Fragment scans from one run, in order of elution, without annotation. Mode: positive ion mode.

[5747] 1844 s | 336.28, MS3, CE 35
{"msms": [[170.0503, 2], [272.2594, 2], [300.0511, 6], [327.7334, 100]]}

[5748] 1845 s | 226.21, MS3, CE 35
{"msms": [[129.0718, 2], [209.1535, 100]]}

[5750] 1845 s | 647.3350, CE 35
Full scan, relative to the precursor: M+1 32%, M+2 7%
{"msms": [[230.1149, 3], [317.1631, 2], [329.3122, 2], [347.2313, 5], [394.1671, 4], [411.2347, 14], [429.2596, 15], [430.3157, 10], [448.3210, 23], [480.2969, 3], [481.3464, 4], [498.3016, 17], [499.3346, 5], [516.2449, 37], [594.3102, 3], [611.3483, 16], [612.4024, 10], [629.3455, 100], [630.3232, 8]]}

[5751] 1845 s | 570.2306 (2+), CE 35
{"msms": [[446.9427, 2], [452.3824, 4], [486.9829, 4], [495.8646, 2], [512.5233, 13], [521.4601, 100], [561.4609, 10]]}

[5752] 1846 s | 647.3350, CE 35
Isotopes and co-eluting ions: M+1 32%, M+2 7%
{"msms": [[230.0481, 4], [329.1992, 3], [347.2291, 6], [394.1567, 4], [411.2296, 12], [412.2075, 4], [429.2440, 17], [430.2784, 12], [448.2350, 26], [449.2164, 5], [480.5028, 3], [481.2913, 3], [498.2830, 18], [499.3029, 7], [516.2861, 41], [517.3265, 10], [594.4175, 3], [611.3605, 12], [612.3772, 12], [613.3926, 3], [629.3812, 100], [630.3817, 42]]}

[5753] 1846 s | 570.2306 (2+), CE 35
{"msms": [[452.3834, 3], [486.9803, 3], [495.9594, 3], [512.5685, 13], [521.5281, 100], [522.4277, 8], [561.4720, 13]]}

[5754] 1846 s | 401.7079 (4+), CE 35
{"msms": [[175.1353, 6], [202.9426, 14], [226.1388, 10], [302.6760, 5], [318.6320, 12], [351.0349, 8], [374.7491, 16], [384.0963, 52], [390.0668, 57], [390.8616, 100], [393.0698, 7], [394.2118, 9], [407.3902, 21], [468.1734, 41], [481.3036, 6], [484.5832, 17], [491.8915, 75], [498.3631, 80], [498.9918, 37], [534.0665, 69], [550.8325, 7], [599.6546, 10]]}

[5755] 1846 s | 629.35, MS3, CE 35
{"msms": [[230.0004, 4], [266.1708, 8], [299.3007, 4], [329.1814, 8], [347.1917, 11], [370.2159, 7], [394.2707, 4], [411.1874, 9], [412.2625, 6], [413.3209, 7], [429.7222, 9], [430.3981, 94], [463.1041, 4], [480.3107, 23], [481.3140, 9], [498.2823, 24], [585.4529, 7], [593.4552, 6], [594.3644, 24], [595.3329, 6], [611.3469, 100], [612.4642, 36]]}

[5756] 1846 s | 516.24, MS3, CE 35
{"msms": [[198.8788, 3], [216.0838, 7], [230.1154, 3], [287.1039, 3], [299.2606, 4], [300.2386, 4], [317.1901, 36], [370.2562, 6], [388.2319, 7], [411.3531, 5], [454.1890, 2], [455.2888, 2], [463.4085, 2], [464.4380, 2], [480.4515, 9], [481.3195, 22], [498.3917, 100], [499.3704, 20]]}

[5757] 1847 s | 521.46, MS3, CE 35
{"msms": [[237.1617, 3], [389.3152, 12], [403.4040, 26], [437.9171, 6], [446.9311, 25], [455.9784, 17], [464.7566, 2], [503.4567, 4], [504.2182, 5], [507.5715, 5], [512.5429, 100]]}

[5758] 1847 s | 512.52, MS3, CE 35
{"msms": [[356.1159, 12], [377.7395, 13], [378.4006, 11], [394.8410, 6], [403.5985, 9], [434.6545, 6], [437.9594, 9], [442.2980, 13], [447.0746, 100], [460.8632, 7], [465.0845, 14], [465.9306, 8], [469.3384, 13], [474.8698, 6], [478.1649, 6], [480.8589, 9], [488.5829, 9], [489.4938, 17], [495.5402, 11], [497.9269, 9], [503.3488, 71], [504.1378, 62]]}

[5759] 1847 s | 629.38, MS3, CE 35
{"msms": [[230.0071, 5], [266.1858, 11], [282.1093, 4], [299.2870, 5], [311.1768, 4], [312.1781, 4], [329.2011, 10], [347.2793, 7], [370.1581, 5], [411.3262, 7], [412.2717, 12], [413.3392, 10], [430.2736, 100], [480.2125, 25], [481.2400, 11], [498.2800, 22], [501.3429, 5], [585.4492, 9], [593.3856, 8], [594.3857, 27], [611.3633, 95], [612.4047, 53]]}

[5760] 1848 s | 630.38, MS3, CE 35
{"msms": [[266.0995, 6], [299.2415, 5], [312.2109, 5], [329.1581, 4], [330.2582, 5], [347.2303, 7], [394.1070, 4], [411.2892, 5], [412.2028, 5], [413.3660, 7], [429.1935, 5], [430.2551, 56], [431.3422, 43], [480.2440, 11], [481.1870, 19], [498.2225, 9], [499.3299, 10], [594.4196, 20], [595.4211, 20], [611.3403, 29], [612.3583, 100], [613.4259, 28]]}

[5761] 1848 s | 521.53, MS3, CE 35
{"msms": [[237.1963, 2], [270.2225, 2], [389.4384, 13], [403.4365, 23], [412.6489, 2], [433.0031, 3], [438.1871, 4], [446.9872, 27], [455.8075, 12], [456.5262, 6], [498.6573, 3], [503.6243, 7], [507.1354, 3], [512.5073, 100], [513.4859, 6]]}

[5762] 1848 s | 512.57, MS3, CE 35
{"msms": [[313.1901, 14], [356.2147, 6], [369.2651, 7], [374.8770, 6], [380.0795, 4], [394.3813, 5], [424.0467, 4], [433.1552, 12], [438.1669, 28], [442.3658, 5], [446.9802, 100], [455.8524, 4], [458.6010, 5], [465.3595, 12], [469.1584, 9], [483.3438, 5], [489.8741, 14], [494.4586, 6], [495.4167, 6], [498.3765, 13], [503.5989, 64], [504.3431, 46]]}

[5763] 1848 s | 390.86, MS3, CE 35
{"msms": [[157.8880, 3], [175.1035, 14], [203.1025, 11], [204.1386, 6], [214.4188, 3], [226.0732, 3], [265.5426, 3], [286.8094, 6], [321.1572, 6], [323.1841, 8], [331.4705, 8], [351.1009, 7], [352.9759, 7], [359.5357, 9], [360.5666, 2], [361.6761, 5], [367.8856, 4], [372.0725, 7], [374.7515, 100], [375.6752, 7], [384.2606, 56], [385.1795, 7]]}

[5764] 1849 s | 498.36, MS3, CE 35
{"msms": [[217.1254, 11], [226.3690, 4], [245.1882, 15], [288.2816, 3], [310.8753, 10], [323.5368, 7], [334.0523, 7], [368.2310, 23], [374.2655, 3], [376.3351, 7], [386.0094, 7], [433.0984, 3], [434.4200, 7], [441.2462, 5], [443.8028, 7], [450.0114, 100], [455.1419, 33], [460.9216, 19], [464.1227, 22], [480.9787, 11], [489.4076, 84], [490.2328, 26]]}

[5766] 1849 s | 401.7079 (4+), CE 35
{"msms": [[175.0321, 4], [203.0048, 8], [226.1082, 8], [318.7452, 5], [374.8247, 15], [384.1692, 36], [385.1436, 4], [389.8557, 29], [390.8277, 100], [393.2599, 10], [394.3741, 5], [407.3689, 12], [468.2818, 40], [484.3587, 4], [485.0859, 5], [491.9290, 45], [498.4029, 65], [499.0055, 38], [533.8873, 27], [534.5400, 21], [551.1004, 8], [599.5563, 7]]}

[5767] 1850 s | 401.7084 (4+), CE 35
{"msms": [[174.9948, 7], [202.9527, 10], [226.1285, 7], [302.6368, 8], [318.6321, 8], [332.7579, 6], [350.8152, 5], [374.8905, 18], [384.0824, 38], [385.0413, 7], [390.1403, 48], [390.8236, 84], [392.9888, 9], [394.1387, 9], [407.2954, 17], [468.1982, 39], [484.5379, 11], [491.8750, 61], [498.5546, 100], [534.0723, 56], [551.0007, 8], [599.4254, 8]]}

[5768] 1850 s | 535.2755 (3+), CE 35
{"msms": [[347.3907, 6], [376.3450, 10], [407.3628, 6], [468.1989, 63], [477.4051, 24], [498.7121, 5], [520.2775, 5], [523.5901, 6], [547.3168, 8], [589.0500, 14], [599.3530, 10], [600.0672, 9], [611.0873, 12], [648.1872, 9], [651.4470, 14], [701.7363, 100], [711.9592, 19], [712.5956, 17], [721.2415, 9], [737.2438, 23], [751.4872, 7], [782.5754, 6]]}

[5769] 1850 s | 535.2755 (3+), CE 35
{"msms": [[226.1427, 7], [376.3881, 7], [407.3033, 7], [411.9812, 6], [468.1828, 48], [475.2187, 7], [477.5427, 32], [498.6257, 6], [520.1290, 12], [588.9193, 9], [589.8003, 7], [599.5673, 17], [611.1999, 18], [648.0607, 7], [651.4897, 19], [652.6373, 6], [701.7081, 100], [702.6221, 17], [712.2286, 42], [713.0750, 10], [721.1313, 6], [737.2618, 17]]}

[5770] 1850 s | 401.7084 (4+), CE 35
{"msms": [[203.0333, 8], [226.2312, 9], [318.7251, 7], [332.7053, 5], [374.9263, 16], [384.0576, 26], [384.8106, 7], [389.8033, 24], [390.7720, 84], [391.6077, 17], [393.1756, 8], [394.2283, 6], [407.3894, 12], [468.1653, 41], [484.5844, 6], [491.9839, 62], [498.5918, 100], [499.6521, 13], [534.1052, 62], [535.0156, 6], [551.1313, 8], [599.5776, 9]]}

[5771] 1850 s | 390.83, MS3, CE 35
{"msms": [[157.5985, 2], [175.0741, 4], [203.0635, 45], [226.5686, 4], [303.2992, 23], [321.0428, 14], [321.9418, 2], [323.3607, 5], [323.9893, 4], [343.7302, 3], [356.4186, 27], [361.4040, 5], [367.7972, 5], [368.9695, 8], [374.7468, 77], [375.5772, 27], [378.2721, 21], [379.0477, 4], [384.0545, 100]]}

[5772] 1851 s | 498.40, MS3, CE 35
{"msms": [[217.0758, 26], [245.3607, 9], [361.2218, 9], [363.2572, 6], [368.4332, 9], [376.5906, 11], [386.0371, 15], [389.7934, 11], [423.8081, 7], [424.8300, 6], [432.8700, 15], [434.2942, 8], [446.9019, 8], [450.0888, 66], [451.9037, 7], [454.9251, 20], [460.5451, 9], [464.0871, 59], [465.3188, 5], [474.7941, 17], [484.9313, 28], [489.5371, 100]]}

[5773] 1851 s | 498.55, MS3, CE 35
{"msms": [[217.1802, 10], [244.9412, 5], [349.0824, 5], [368.3382, 7], [376.2764, 7], [376.8919, 5], [385.8640, 4], [433.0092, 12], [441.0114, 6], [450.0611, 100], [451.1600, 4], [455.0476, 27], [460.3510, 25], [460.9950, 8], [463.8015, 11], [464.4756, 15], [469.1860, 7], [474.3846, 4], [480.4598, 6], [481.3675, 12], [484.6710, 13], [489.6001, 61]]}

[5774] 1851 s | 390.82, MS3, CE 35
{"msms": [[157.9118, 3], [174.8369, 13], [203.1028, 24], [227.2282, 2], [286.9437, 4], [303.4062, 8], [352.5845, 15], [353.8860, 2], [356.2886, 3], [368.9074, 3], [374.7146, 100], [375.6849, 25], [378.1895, 6], [384.1454, 41], [384.9644, 4], [386.7321, 8]]}

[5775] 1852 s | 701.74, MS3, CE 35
{"msms": [[226.1194, 16], [345.3162, 12], [377.3654, 13], [407.4092, 24], [491.5673, 21], [499.0201, 8], [547.0285, 23], [562.5535, 11], [567.7708, 8], [588.9871, 89], [589.6299, 34], [601.8040, 24], [602.6062, 39], [610.9582, 97], [615.2367, 9], [620.5778, 44], [641.0629, 9], [651.4683, 29], [653.1710, 25], [683.4869, 11], [684.2067, 14], [692.7963, 100]]}

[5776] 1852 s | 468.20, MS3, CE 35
{"msms": [[182.0371, 9], [226.3221, 17], [266.1447, 5], [310.7963, 4], [326.3006, 43], [337.3276, 2], [345.2996, 2], [376.4508, 100], [391.7366, 12], [402.8418, 10], [407.3515, 13], [413.7789, 30], [433.6474, 2], [435.9214, 8], [438.9214, 11], [450.7871, 7], [456.7431, 4]]}

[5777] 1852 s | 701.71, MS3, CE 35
{"msms": [[226.1055, 22], [231.2994, 14], [283.4785, 9], [363.3357, 7], [372.3307, 11], [407.3084, 31], [492.6132, 8], [538.5791, 7], [552.8138, 7], [588.8996, 38], [589.7226, 9], [602.2845, 31], [602.8975, 13], [611.2067, 100], [620.5663, 28], [635.3090, 7], [651.4451, 28], [653.5244, 15], [675.6166, 8], [683.8788, 41], [684.6885, 21], [692.5979, 22]]}

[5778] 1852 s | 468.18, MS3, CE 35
{"msms": [[137.2344, 16], [165.4407, 9], [182.0376, 19], [226.0454, 83], [232.8172, 11], [252.3857, 10], [259.6644, 15], [326.3343, 77], [326.9579, 11], [345.4320, 19], [363.2194, 17], [367.8527, 41], [376.2842, 62], [376.8997, 100], [389.3941, 11], [407.3145, 45], [408.3766, 16], [414.1681, 62], [425.0153, 50], [433.4420, 12], [449.2033, 12], [452.3712, 50]]}

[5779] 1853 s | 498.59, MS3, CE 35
{"msms": [[217.0764, 5], [369.0264, 5], [377.1375, 8], [399.5893, 5], [425.0372, 14], [427.3730, 11], [430.7664, 7], [433.9944, 12], [449.9478, 76], [450.9657, 14], [455.1555, 10], [460.6194, 34], [461.5468, 7], [463.8807, 38], [464.5319, 10], [468.5489, 16], [474.3033, 9], [475.1311, 12], [480.8188, 6], [484.5096, 9], [489.5504, 100], [490.2992, 31]]}

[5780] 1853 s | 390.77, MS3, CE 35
{"msms": [[130.0323, 2], [131.0604, 2], [157.7350, 9], [175.0987, 12], [202.8884, 19], [226.0611, 6], [286.9469, 3], [293.4964, 2], [308.2529, 2], [312.4002, 5], [320.3107, 5], [323.6313, 26], [353.0280, 13], [356.8575, 10], [359.8079, 17], [367.4801, 2], [368.8932, 2], [372.6479, 2], [374.8159, 100], [375.8214, 21], [378.4082, 2], [384.2619, 40]]}

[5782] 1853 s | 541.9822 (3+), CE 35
{"msms": [[455.8237, 4], [465.5308, 21], [483.5964, 5], [489.1710, 14], [492.8570, 11], [498.5533, 100], [499.3812, 6], [503.4883, 3], [520.6815, 5], [530.5204, 4], [633.3087, 8], [640.9388, 9], [678.7690, 19], [680.2648, 10], [682.9682, 8], [683.6968, 4], [689.2430, 4], [697.7596, 76], [738.6764, 3], [739.6190, 7], [747.2426, 60], [748.7456, 70]]}

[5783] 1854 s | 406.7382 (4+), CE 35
{"msms": [[367.1516, 4], [374.1021, 12], [465.5248, 27], [489.1657, 7], [492.8270, 3], [498.5028, 100], [697.5500, 6], [698.1617, 4]]}

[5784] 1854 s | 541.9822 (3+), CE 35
{"msms": [[456.0363, 4], [465.6062, 22], [483.4711, 2], [489.4642, 14], [492.8323, 13], [498.7039, 100], [520.6429, 4], [530.4745, 2], [608.1363, 2], [633.7819, 4], [640.9792, 13], [641.7103, 4], [678.8294, 26], [680.2194, 9], [683.2490, 10], [697.7247, 66], [698.5837, 8], [738.9387, 4], [739.8116, 5], [747.2924, 50], [748.4423, 39], [749.1677, 37]]}

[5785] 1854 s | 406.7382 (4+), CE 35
{"msms": [[367.1922, 2], [374.1355, 15], [465.5507, 22], [489.1864, 6], [492.5600, 4], [498.5785, 100], [697.8332, 7]]}

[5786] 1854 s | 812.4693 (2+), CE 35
{"msms": [[231.1542, 7], [454.3243, 7], [585.4350, 23], [604.4114, 6], [633.2057, 9], [674.2232, 9], [680.1502, 31], [683.1264, 15], [697.6780, 26], [738.4193, 14], [739.7099, 38], [747.2072, 87], [748.6683, 100], [803.8425, 12], [1020.6412, 16], [1021.6416, 6], [1039.6655, 34], [1040.7030, 11], [1148.7278, 5], [1227.7183, 8], [1358.8102, 48], [1359.8457, 26]]}

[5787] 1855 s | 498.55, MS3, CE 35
{"msms": [[226.1394, 9], [355.2434, 8], [360.3985, 8], [413.0008, 8], [416.9522, 17], [422.5492, 15], [436.3574, 26], [441.2369, 7], [445.8250, 11], [449.1616, 7], [450.0056, 23], [454.3620, 15], [455.3194, 57], [456.1493, 9], [464.0080, 8], [465.5368, 100], [477.8273, 32], [481.1843, 21], [483.3964, 46], [486.8387, 59], [487.5650, 16], [489.1776, 90]]}

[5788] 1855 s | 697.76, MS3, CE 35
{"msms": [[267.2546, 9], [476.5790, 11], [547.6194, 12], [564.9118, 28], [570.4899, 8], [584.9875, 10], [592.4959, 7], [602.6041, 7], [612.5368, 9], [620.0676, 28], [620.8410, 7], [624.6494, 25], [633.6945, 87], [640.9896, 13], [654.0444, 9], [671.5486, 8], [675.1818, 8], [679.9882, 63], [680.6545, 27], [683.5860, 14], [688.6970, 100], [689.6435, 20]]}

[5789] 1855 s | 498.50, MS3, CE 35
{"msms": [[226.1398, 6], [231.2342, 7], [351.8627, 5], [355.1807, 5], [413.1880, 9], [416.8243, 8], [418.4927, 4], [422.4941, 13], [454.4673, 6], [455.6476, 60], [459.4784, 17], [460.3949, 7], [465.5378, 63], [476.2387, 6], [477.4684, 5], [478.3543, 4], [478.9673, 3], [480.7810, 4], [483.3539, 43], [486.3856, 4], [487.0230, 65], [489.2011, 100]]}

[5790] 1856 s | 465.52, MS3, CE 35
{"msms": [[207.2281, 6], [249.0536, 9], [252.1639, 6], [301.7181, 8], [302.8268, 12], [310.6841, 30], [342.9363, 6], [355.3177, 14], [369.7462, 7], [388.0647, 20], [413.6021, 18], [416.4388, 21], [417.0846, 12], [419.2054, 6], [421.3647, 16], [422.7971, 9], [448.0584, 8], [450.1678, 43], [450.9229, 33], [453.5581, 79], [454.2035, 100], [456.0556, 83]]}

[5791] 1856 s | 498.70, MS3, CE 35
{"msms": [[231.0179, 9], [266.2692, 8], [333.6644, 10], [355.3251, 10], [417.2039, 10], [422.9568, 11], [426.5651, 10], [450.1643, 18], [454.2304, 22], [455.7959, 60], [457.1481, 8], [460.5334, 8], [461.4655, 22], [465.6003, 63], [467.8661, 13], [478.7910, 13], [481.1876, 21], [483.1638, 31], [483.8673, 25], [487.0425, 100], [487.7333, 18], [489.3401, 50]]}

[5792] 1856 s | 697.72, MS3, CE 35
{"msms": [[231.1692, 23], [436.5400, 12], [539.4163, 13], [548.6365, 24], [564.3361, 11], [564.9586, 20], [583.7679, 16], [604.3640, 25], [611.8539, 11], [620.5068, 72], [624.7338, 73], [625.6494, 20], [633.7427, 81], [641.5362, 22], [646.4944, 10], [653.9469, 44], [667.3089, 13], [675.2964, 30], [679.9770, 34], [683.4951, 27], [688.8495, 100], [689.5977, 14]]}

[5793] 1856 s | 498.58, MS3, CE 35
{"msms": [[231.2096, 8], [387.8681, 5], [396.6762, 5], [412.8773, 5], [422.2296, 13], [422.8719, 14], [435.5848, 10], [437.3808, 5], [450.0434, 14], [451.3390, 5], [454.4291, 18], [455.4852, 39], [456.1599, 16], [459.9980, 19], [461.2993, 14], [465.5180, 64], [477.5838, 15], [481.3418, 18], [483.3234, 67], [484.1822, 6], [486.8769, 100], [489.3148, 78]]}

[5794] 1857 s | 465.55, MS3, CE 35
{"msms": [[226.0447, 8], [231.2277, 4], [302.5772, 13], [347.2019, 6], [379.5951, 9], [387.9561, 12], [403.3196, 8], [409.2174, 7], [417.1064, 7], [417.8436, 15], [419.4689, 14], [422.6956, 26], [436.2277, 8], [445.0280, 4], [448.1944, 27], [450.6124, 27], [451.3611, 12], [452.4884, 20], [453.8907, 100], [454.7016, 24], [456.3523, 33], [459.6516, 24]]}

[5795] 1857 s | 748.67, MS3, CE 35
{"msms": [[235.1939, 5], [354.9929, 3], [560.4429, 4], [565.0207, 6], [585.4648, 22], [604.3386, 6], [606.3493, 3], [610.6608, 4], [624.6317, 11], [631.9512, 3], [633.6965, 13], [674.0025, 36], [674.6111, 16], [677.4102, 5], [679.9592, 25], [680.6366, 5], [682.9590, 37], [683.6194, 6], [684.9879, 4], [692.2967, 3], [731.2174, 8], [739.7961, 100]]}

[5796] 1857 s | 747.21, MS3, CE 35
{"msms": [[231.3811, 11], [248.1494, 4], [365.5308, 5], [436.5275, 4], [454.4191, 7], [598.1340, 5], [614.9819, 7], [625.2917, 6], [641.9907, 18], [661.9806, 25], [662.8942, 6], [669.3911, 7], [674.2357, 23], [683.2367, 73], [689.6250, 6], [703.5386, 8], [719.4719, 13], [721.4280, 5], [729.4664, 31], [730.1020, 7], [733.4254, 5], [738.4733, 100]]}

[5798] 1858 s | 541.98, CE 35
{"msms": [[455.8414, 4], [465.5228, 25], [474.0751, 2], [481.0048, 6], [483.3188, 3], [489.3322, 10], [492.5901, 10], [493.2416, 3], [498.5528, 100], [499.5322, 4], [509.1927, 10], [520.4844, 5], [530.1967, 3]]}

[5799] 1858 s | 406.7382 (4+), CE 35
{"msms": [[374.0854, 14], [465.4868, 22], [489.1810, 7], [492.8493, 3], [498.5716, 100], [499.2787, 4], [697.7629, 8]]}

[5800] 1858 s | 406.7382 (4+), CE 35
{"msms": [[367.2508, 2], [374.1530, 14], [465.5589, 19], [489.2643, 6], [498.6020, 100], [697.4998, 4], [698.1995, 5]]}

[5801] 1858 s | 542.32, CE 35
{"msms": [[231.1950, 5], [246.2678, 7], [422.4025, 4], [455.6802, 5], [456.3361, 8], [465.5472, 100], [474.0856, 8], [481.0897, 40], [483.8261, 5], [489.2800, 62], [492.7058, 31], [493.7355, 6], [499.6589, 13], [500.4765, 6], [503.3517, 9], [509.2496, 36], [510.1167, 5], [511.0975, 4], [520.8651, 14], [526.8349, 5], [530.5188, 6], [531.1265, 4]]}

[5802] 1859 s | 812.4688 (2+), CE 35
{"msms": [[454.3357, 8], [585.3815, 22], [604.5186, 7], [624.6202, 7], [632.9948, 8], [680.0282, 29], [680.6337, 9], [683.2161, 16], [697.6940, 32], [723.5192, 7], [738.4577, 13], [739.6544, 37], [747.2781, 95], [748.6940, 100], [803.8735, 12], [1020.6968, 14], [1039.7147, 43], [1040.8185, 12], [1148.6665, 8], [1227.7017, 10], [1358.8313, 55], [1359.7938, 23]]}

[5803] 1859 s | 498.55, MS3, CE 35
{"msms": [[231.0513, 25], [266.1378, 20], [273.7180, 40], [355.2275, 12], [388.2464, 8], [397.6544, 18], [417.4466, 14], [418.2533, 5], [442.0904, 18], [449.7391, 12], [450.5039, 12], [454.3308, 13], [455.6208, 48], [460.0774, 15], [461.8314, 9], [465.4782, 31], [469.7616, 12], [483.4288, 64], [487.0283, 68], [489.2267, 100], [492.5520, 11], [493.5349, 6]]}

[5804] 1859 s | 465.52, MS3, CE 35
{"msms": [[211.0059, 30], [225.1553, 11], [226.2502, 15], [265.3285, 6], [302.3611, 16], [310.7050, 9], [355.2143, 8], [378.9686, 13], [400.1739, 5], [416.1688, 8], [422.3693, 39], [430.5965, 4], [444.7670, 34], [451.3823, 13], [453.8828, 100], [456.3525, 39], [458.7191, 11], [459.4333, 36]]}

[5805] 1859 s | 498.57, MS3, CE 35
{"msms": [[360.2769, 30], [387.8128, 17], [422.5667, 41], [435.9450, 10], [437.2413, 9], [445.6546, 17], [446.9253, 11], [449.3135, 10], [450.0053, 16], [455.6681, 78], [456.6428, 9], [459.6619, 45], [461.3022, 27], [465.4455, 89], [476.3220, 23], [477.5130, 14], [481.1321, 11], [483.4181, 48], [486.6931, 76], [487.3625, 40], [489.1629, 100], [492.5259, 14]]}

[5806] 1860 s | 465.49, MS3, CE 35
{"msms": [[226.0345, 13], [231.1180, 13], [249.2407, 8], [296.7433, 9], [298.6374, 10], [301.7931, 15], [362.5310, 9], [379.2823, 15], [387.6902, 14], [403.9518, 11], [407.0644, 9], [415.9933, 7], [417.4116, 31], [422.4888, 30], [427.7492, 24], [436.3882, 10], [441.1849, 27], [448.3783, 24], [450.3303, 53], [453.5692, 69], [454.4767, 22], [456.1416, 100]]}

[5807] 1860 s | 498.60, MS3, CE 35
{"msms": [[226.0544, 6], [231.1748, 12], [355.3805, 6], [360.4195, 9], [379.6000, 6], [422.5922, 6], [436.1183, 4], [450.2792, 15], [454.2933, 7], [455.4546, 16], [456.2238, 6], [459.8202, 5], [460.6337, 6], [465.6248, 56], [476.3821, 5], [481.5033, 5], [483.4465, 82], [484.5030, 6], [486.8768, 100], [487.7182, 7], [489.1208, 95], [489.9196, 4]]}

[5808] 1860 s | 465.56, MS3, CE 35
{"msms": [[183.3740, 5], [257.9007, 6], [266.2904, 6], [302.3593, 9], [355.2564, 6], [360.3549, 10], [379.3940, 15], [385.0703, 13], [387.8102, 14], [403.1940, 7], [413.5468, 11], [422.5185, 14], [423.1431, 9], [427.3163, 19], [428.7494, 14], [435.5666, 15], [444.4578, 7], [448.2397, 6], [450.5092, 10], [454.0772, 100], [456.1789, 50], [456.8697, 5]]}

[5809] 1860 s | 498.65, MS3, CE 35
{"msms": [[225.9977, 14], [328.7905, 5], [351.8694, 7], [352.4786, 4], [355.0168, 4], [416.8427, 13], [422.5212, 18], [435.8769, 13], [436.9349, 8], [454.2452, 10], [455.5981, 22], [460.6269, 11], [461.3997, 5], [464.7648, 17], [465.6518, 72], [467.3516, 4], [476.6540, 4], [477.6728, 8], [483.4052, 100], [486.9522, 20], [489.1829, 51], [490.1453, 10]]}

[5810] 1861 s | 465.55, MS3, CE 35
{"msms": [[135.7259, 4], [211.4485, 26], [249.2276, 15], [413.1772, 38], [422.0794, 18], [436.3560, 14], [441.2376, 29], [450.3133, 91], [451.0050, 27], [454.2042, 86], [456.3176, 100], [457.0482, 10]]}

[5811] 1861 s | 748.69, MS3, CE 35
{"msms": [[235.0614, 3], [454.3165, 3], [551.3970, 2], [585.4268, 11], [614.7404, 3], [624.9689, 9], [633.5434, 5], [674.0481, 12], [677.5163, 3], [679.9913, 12], [680.6041, 3], [682.9604, 22], [683.7086, 4], [724.8470, 3], [731.6038, 3], [739.6268, 100], [740.5646, 3]]}

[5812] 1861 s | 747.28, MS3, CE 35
{"msms": [[266.2255, 11], [454.2084, 12], [614.9620, 12], [638.3586, 12], [642.0317, 15], [644.5347, 24], [653.6074, 12], [661.9820, 16], [662.6458, 11], [670.1226, 13], [674.0190, 59], [674.7452, 15], [678.6133, 10], [683.0362, 100], [688.4910, 10], [703.8943, 11], [719.5472, 27], [723.9204, 12], [724.5910, 10], [729.8326, 89], [738.3540, 96], [739.3241, 13]]}

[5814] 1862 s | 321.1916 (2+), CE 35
{"msms": [[263.1518, 26], [289.7323, 4], [298.2716, 6], [312.6967, 100], [313.3363, 10], [361.3388, 3], [362.3444, 6], [379.3214, 28], [494.4434, 5], [513.3018, 4]]}

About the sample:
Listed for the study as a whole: food metagenome, blank sample
MS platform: LTQ-FT (Thermo Fisher Scientific)
Sample: organism: food metagenome; food: Cheeses (processed)
Study: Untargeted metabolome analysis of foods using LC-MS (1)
